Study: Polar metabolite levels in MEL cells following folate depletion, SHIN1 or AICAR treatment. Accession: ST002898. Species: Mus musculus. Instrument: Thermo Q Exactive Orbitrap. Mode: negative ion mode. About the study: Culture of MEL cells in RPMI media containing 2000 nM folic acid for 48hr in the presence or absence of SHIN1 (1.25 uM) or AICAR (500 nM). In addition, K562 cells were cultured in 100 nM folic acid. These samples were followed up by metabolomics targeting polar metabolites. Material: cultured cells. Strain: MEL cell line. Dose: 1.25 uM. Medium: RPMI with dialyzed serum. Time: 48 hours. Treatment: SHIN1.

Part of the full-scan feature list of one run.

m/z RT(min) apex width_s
860.124 3.08 1.4e5 6
213.051 3.08 1.3e5 27
154.947 3.08 1.3e5 9
236.004 3.08 1.2e5 13
183.030 3.08 1.2e5 14
437.074 3.08 1.1e5 9
243.008 3.08 9.0e4 7
385.990 3.08 8.4e4 13
600.101 3.08 7.2e4 10
288.044 3.08 7.0e4 33
106.041 3.08 6.4e4 11
514.054 3.08 5.6e4 6
405.048 3.11 8.6e5 10
197.993 3.11 5.3e5 16
304.067 3.11 3.8e5 22
396.078 3.11 3.7e5 13
581.117 3.11 2.7e5 11
142.051 3.11 2.5e5 22
404.052 3.11 2.1e5 10
197.006 3.11 1.3e5 13
580.120 3.11 8.2e4 9
319.048 3.11 6.6e4 16
607.095 3.11 6.6e4 7
387.037 3.11 6.2e4 7
124.004 3.11 5.6e4 36
119.035 3.13 7.6e5 7
386.073 3.13 3.3e5 24
443.094 3.13 3.2e5 30
153.000 3.13 3.1e5 14
397.062 3.13 2.7e5 14
183.041 3.13 2.2e5 16
119.012 3.13 1.7e5 16
141.019 3.13 1.6e5 37
378.104 3.13 1.4e5 27
380.083 3.13 1.4e5 11
243.014 3.13 1.1e5 20
127.015 3.13 9.2e4 17
105.936 3.13 8.6e4 16
172.061 3.13 8.1e4 42
158.993 3.13 7.6e4 16
348.056 3.13 7.1e4 17
511.100 3.13 7.1e4 9
390.085 3.13 5.5e4 24
303.035 3.15 8.3e5 17
287.040 3.15 4.9e5 32
404.100 3.15 2.5e5 11
364.052 3.15 1.5e5 17
200.056 3.15 1.4e5 39
435.094 3.15 1.2e5 23
375.057 3.15 1.1e5 20
435.058 3.15 1.1e5 23
218.067 3.15 9.6e4 24
270.025 3.15 8.5e4 29
243.098 3.15 6.5e4 10
373.089 3.15 5.9e4 39
285.025 3.18 8.7e5 16
161.045 3.18 8.3e5 19
159.041 3.18 2.4e5 11
473.074 3.18 1.6e5 14
102.056 3.18 1.2e5 26
271.009 3.18 1.0e5 17
100.029 3.18 8.0e4 6
132.868 3.18 6.0e4 14
189.965 3.18 5.7e4 7
348.093 3.18 5.6e4 16
377.053 3.20 6.9e5 16
95.025 3.20 2.4e5 14
376.057 3.20 2.0e5 14
325.067 3.20 1.4e5 29
454.084 3.20 9.1e4 9
577.105 3.20 7.2e4 24
165.067 3.20 5.7e4 10
403.103 3.20 5.7e4 10
364.088 3.22 6.6e5 34
131.035 3.22 1.9e5 27
114.056 3.22 1.7e5 27
374.073 3.22 9.9e4 24
372.057 3.22 7.7e4 24
100.004 3.22 6.2e4 21
228.015 3.25 4.4e5 19
284.060 3.25 1.9e5 23
288.072 3.25 1.8e5 34
114.936 3.25 1.4e5 21
86.025 3.25 1.3e5 20
362.090 3.25 1.3e5 9
300.036 3.25 1.3e5 37
216.023 3.25 1.1e5 19
227.007 3.25 7.1e4 13
349.096 3.25 6.9e4 19
109.040 3.27 5.3e5 13
82.030 3.27 3.7e5 23
317.051 3.27 3.0e5 29
152.983 3.27 2.6e5 14
123.020 3.27 2.2e5 11
139.051 3.27 1.2e5 20
401.053 3.27 8.6e4 16
399.068 3.27 8.3e4 16
431.063 3.27 7.1e4 6
357.046 3.27 5.9e4 36
158.046 3.30 3.9e5 23
170.993 3.30 9.5e4 13
196.061 3.32 3.7e5 21
299.040 3.32 2.3e5 14
124.040 3.32 1.6e5 27
383.073 3.32 1.0e5 26
393.085 3.32 1.0e5 10
372.971 3.32 9.3e4 16
116.934 3.32 5.5e4 19
363.074 3.34 8.4e5 16
168.030 3.34 3.3e5 29
244.046 3.34 2.9e5 97
232.924 3.34 1.6e5 16
158.022 3.34 1.5e5 16
439.100 3.34 1.1e5 21
100.016 3.34 6.8e4 14
224.056 3.34 5.7e4 33
135.056 3.37 5.9e5 9
257.030 3.37 3.5e5 17
351.057 3.37 2.8e5 14
345.063 3.37 1.7e5 10
277.056 3.37 1.5e5 14
171.030 3.37 1.3e5 53
99.045 3.37 1.3e5 20
128.011 3.37 1.1e5 19
420.078 3.37 1.1e5 17
463.090 3.37 8.0e4 16
106.041 3.37 7.0e4 11
139.003 3.37 6.2e4 29
336.093 3.37 6.1e4 16
75.009 3.39 8.0e5 7
290.944 3.39 2.1e5 16
261.025 3.39 1.8e5 19
135.023 3.39 1.3e5 13
291.052 3.39 8.0e4 13
189.004 3.39 7.0e4 24
320.067 3.42 7.8e5 14
207.051 3.42 2.5e5 31
247.026 3.42 2.2e5 14
551.105 3.42 7.2e4 7
124.051 3.42 6.6e4 11
365.036 3.44 4.7e5 24
163.025 3.44 4.7e5 67
619.039 3.44 2.1e5 21
166.998 3.44 2.0e5 16
73.029 3.44 1.7e5 19
321.082 3.44 1.6e5 21
275.058 3.44 6.9e4 10
303.072 3.44 6.9e4 20
125.024 3.44 6.6e4 98
213.001 3.46 4.1e5 19
362.078 3.46 1.8e5 16
395.062 3.46 1.4e5 13
165.030 3.46 6.4e4 17
152.980 3.49 7.7e5 23
405.028 3.49 7.6e5 20
306.088 3.49 6.2e5 13
230.030 3.49 3.7e5 19
293.068 3.49 2.8e5 16
138.019 3.49 2.4e5 14
74.001 3.49 2.3e5 17
277.073 3.49 2.2e5 14
254.030 3.49 2.0e5 19
491.084 3.49 1.9e5 14
94.030 3.49 1.4e5 14
175.041 3.49 1.2e5 14
394.066 3.49 1.2e5 11
292.067 3.49 1.1e5 31
422.057 3.49 1.0e5 19
421.002 3.49 9.4e4 17
301.018 3.49 8.9e4 17
168.954 3.49 8.6e4 27
124.004 3.49 8.1e4 14
263.058 3.49 8.1e4 20
183.077 3.49 6.9e4 29
408.095 3.51 7.7e5 19
87.009 3.51 5.0e5 26
127.999 3.51 2.8e5 24
77.024 3.51 2.7e5 20
411.041 3.51 2.1e5 20
274.056 3.51 2.0e5 52
253.019 3.51 1.9e5 24
170.009 3.51 1.7e5 26
169.025 3.51 1.2e5 14
314.088 3.51 7.5e4 33
311.168 3.51 5.5e4 118
230.067 3.53 6.2e5 13
378.073 3.53 4.2e5 19
135.024 3.53 2.8e5 13
427.069 3.53 2.7e5 13
407.099 3.53 1.9e5 19
217.035 3.53 1.8e5 29
107.061 3.53 1.6e5 16
218.030 3.53 1.5e5 27
122.025 3.53 1.4e5 24
317.015 3.53 1.4e5 23
265.035 3.53 1.1e5 31
475.072 3.53 1.0e5 26
141.030 3.53 8.7e4 37
134.988 3.53 8.4e4 10
201.051 3.53 7.9e4 21
252.022 3.53 6.6e4 17
423.096 3.53 6.0e4 10
283.093 3.53 5.9e4 17
212.056 3.56 5.9e5 23
373.041 3.56 5.7e5 19
209.061 3.56 1.8e5 24
361.058 3.56 1.2e5 10
437.020 3.56 1.2e5 30
147.018 3.56 1.1e5 34
402.107 3.56 1.0e5 26
93.046 3.56 9.6e4 14
190.024 3.56 7.9e4 23
435.039 3.56 7.3e4 20
355.052 3.56 7.3e4 16
426.073 3.56 7.1e4 13
195.041 3.56 6.8e4 26
143.071 3.56 5.9e4 40
151.051 3.58 3.8e5 26
87.045 3.58 3.7e5 26
426.051 3.58 1.1e5 17
425.076 3.58 9.8e4 19
145.050 3.58 9.5e4 33
136.059 3.58 9.5e4 27
98.001 3.58 8.9e4 14
423.058 3.58 8.7e4 17
305.068 3.58 8.4e4 14
168.050 3.58 5.9e4 43
133.041 3.60 6.3e5 16
275.040 3.60 4.9e5 29
197.020 3.60 3.5e5 24
123.902 3.60 1.6e5 26
436.090 3.60 1.3e5 13
413.057 3.60 8.7e4 19
341.116 3.60 6.7e4 11
251.066 3.60 5.8e4 13
392.047 3.63 8.8e5 19
179.994 3.63 4.1e5 17
189.023 3.63 4.0e5 24
185.056 3.63 3.9e5 20
407.063 3.63 3.8e5 13
333.046 3.63 3.0e5 27
423.041 3.63 2.6e5 23
108.009 3.63 2.6e5 17
243.062 3.63 2.0e5 20
300.072 3.63 1.7e5 52
502.100 3.63 1.4e5 13
479.067 3.63 7.4e4 13
306.054 3.63 7.2e4 32
372.057 3.63 6.9e4 37
317.070 3.65 8.1e5 36
424.073 3.65 6.5e5 19
81.046 3.65 1.8e5 14
545.077 3.65 1.6e5 20
260.077 3.65 1.0e5 31
337.041 3.65 8.0e4 17
125.900 3.65 7.7e4 20
125.996 3.65 7.3e4 20
105.936 3.65 7.2e4 30
457.046 3.65 6.4e4 13
203.010 3.68 3.1e5 20
406.067 3.68 9.6e4 13
320.062 3.68 8.4e4 29
325.020 3.68 7.8e4 24
138.056 3.68 6.0e4 27
203.011 3.70 2.2e5 7
458.078 3.70 1.4e5 26
115.051 3.70 1.3e5 20
255.088 3.70 1.0e5 20
266.015 3.72 4.1e5 19
96.977 3.72 2.6e5 164
459.062 3.72 2.1e5 22
189.040 3.72 2.0e5 40
203.035 3.72 8.7e4 10
181.014 3.72 8.4e4 30
96.985 3.72 6.4e4 115
403.032 3.72 6.4e4 16
150.056 3.72 6.2e4 11
168.066 3.75 4.0e5 16
184.025 3.75 2.7e5 33
300.020 3.75 1.5e5 21
249.025 3.75 1.3e5 20
409.062 3.75 7.2e4 23
126.019 3.77 7.7e5 26
241.046 3.77 1.3e5 26
159.066 3.77 6.5e4 14
195.030 3.77 5.8e4 16
365.053 3.80 3.2e5 14
211.036 3.80 2.1e5 20
151.999 3.80 1.8e5 30
364.057 3.80 9.2e4 16
80.012 3.80 8.2e4 89
282.010 3.80 8.1e4 20
394.079 3.82 9.0e4 16
289.020 3.84 4.6e5 23
130.022 3.84 2.8e5 14
184.061 3.84 1.9e5 20
166.051 3.84 1.7e5 19
73.029 3.84 1.6e5 16
457.062 3.84 1.4e5 19
271.045 3.84 1.0e5 32
103.000 3.84 8.2e4 14
226.047 3.84 6.8e4 32
212.075 3.84 6.7e4 43
87.020 3.84 5.9e4 7
231.014 3.84 5.9e4 26
153.019 3.84 5.9e4 66
125.035 3.87 5.2e5 24
305.051 3.87 3.8e5 33
392.083 3.87 2.7e5 53
313.067 3.87 2.4e5 36
213.051 3.87 1.3e5 20
389.036 3.87 1.2e5 14
144.975 3.87 9.3e4 236
349.041 3.87 9.2e4 22
359.042 3.87 8.1e4 9
269.077 3.87 7.3e4 44
117.027 3.87 6.0e4 7
95.980 3.89 3.8e5 168
228.051 3.89 3.3e5 52
193.061 3.89 2.8e5 23
137.035 3.89 2.5e5 17
284.041 3.89 2.5e5 32
281.077 3.89 1.6e5 23
124.988 3.89 1.3e5 22
188.056 3.89 8.5e4 54
288.012 3.89 6.9e4 13
348.093 3.89 6.7e4 40
370.078 3.89 6.5e4 29
135.945 3.89 6.0e4 29
215.067 3.92 4.4e5 16
209.056 3.92 1.0e5 24
198.954 3.92 1.0e5 36
342.046 3.92 6.6e4 56
127.040 3.92 6.3e4 56
284.077 3.94 1.7e5 39
155.035 3.94 9.3e4 81
125.024 3.94 6.7e4 37
227.019 3.94 5.5e4 37
351.057 3.96 2.5e5 30
318.083 3.96 2.3e5 46
391.069 3.96 1.6e5 7
199.036 3.96 1.0e5 22
102.019 3.96 6.7e4 37
180.030 3.96 6.0e4 52
377.053 3.96 5.8e4 7
112.004 3.99 6.1e5 34
199.024 3.99 4.4e5 27
186.040 3.99 3.5e5 20
319.067 3.99 3.1e5 46
210.040 3.99 2.3e5 23
115.040 3.99 1.3e5 50
124.004 3.99 1.1e5 16
246.061 3.99 7.8e4 46
371.047 3.99 7.4e4 13
225.040 3.99 5.8e4 32
297.025 3.99 5.5e4 20
413.084 4.01 1.8e5 29
255.062 4.01 1.5e5 39
399.068 4.01 1.2e5 33
129.030 4.01 1.2e5 29
243.051 4.01 6.8e4 42
258.921 4.01 6.4e4 24
370.062 4.01 5.9e4 7
227.067 4.01 5.7e4 26
210.002 4.04 1.7e5 32
182.009 4.04 1.1e5 29
139.051 4.04 1.0e5 32
169.025 4.04 8.2e4 52
420.078 4.04 6.3e4 33
307.067 4.06 5.6e4 39
100.040 4.08 7.7e5 44
289.056 4.08 3.1e5 56
394.063 4.08 1.7e5 27
133.050 4.08 1.5e5 44
231.051 4.08 9.4e4 40
400.072 4.08 7.8e4 27
222.050 4.08 7.8e4 39
201.088 4.08 7.4e4 33
289.101 4.08 5.8e4 39
287.004 4.11 8.5e5 29
314.051 4.11 6.5e5 29
273.025 4.11 4.3e5 31
311.052 4.11 1.2e5 32
213.040 4.11 5.9e4 37
396.078 4.11 5.6e4 16
390.067 4.13 1.8e5 39
289.067 4.13 1.1e5 36
346.041 4.13 8.8e4 32
208.986 4.13 7.0e4 23
429.078 4.16 2.9e5 33
102.999 4.16 1.6e5 16
329.062 4.16 6.2e4 27
113.012 4.16 6.1e4 32
301.020 4.18 1.6e5 29
103.048 4.18 1.4e5 11
113.035 4.18 1.2e5 27
261.061 4.18 1.2e5 47
218.067 4.18 8.9e4 33
215.056 4.18 7.7e4 43
285.996 4.18 6.2e4 29
